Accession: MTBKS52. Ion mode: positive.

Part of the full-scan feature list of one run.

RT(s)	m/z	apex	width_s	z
223	112.021	1.5e1	5	-
223	169.980	1.4e1	5	-
223	297.059	6.1e0	4	-
223	445.186	5.2e0	5	-
224	582.120	3.1e1	2	-
224	147.046	1.7e1	5	-
224	110.023	7.6e0	4	-
224	141.964	3.2e1	4	-
225	111.992	1.4e1	8	-
225	145.934	1.0e1	5	-
225	114.972	9.5e0	8	-
225	143.964	8.1e0	8	-
226	112.965	9.8e0	3	-
226	565.112	6.1e0	2	-
226	141.962	3.7e1	11	-
227	171.989	9.0e0	9	-
227	158.004	1.4e1	13	-
228	186.953	3.5e1	3	-
228	115.970	1.0e1	3	-
228	112.961	1.4e1	4	-
228	171.994	8.1e0	4	-
228	102.101	6.1e0	5	-
229	607.551	4.6e1	6	-
229	925.063	1.1e1	6	-
230	682.025	1.9e1	3	-
230	110.022	5.7e0	3	-
231	680.017	5.7e1	3	-
231	406.142	5.1e1	9	-
232	634.509	1.9e1	7	-
232	139.022	7.2e0	6	-
233	604.089	5.6e1	4	-
233	608.564	3.5e1	6	-
233	633.017	1.6e1	5	-
233	139.028	6.5e0	4	-
233	635.030	5.1e1	3	-
233	1741.276	4.2e1	5	1
233	1216.124	3.1e1	3	-
233	287.507	1.1e1	2	-
234	341.119	1.8e1	2	-
235	442.108	1.1e1	4	-
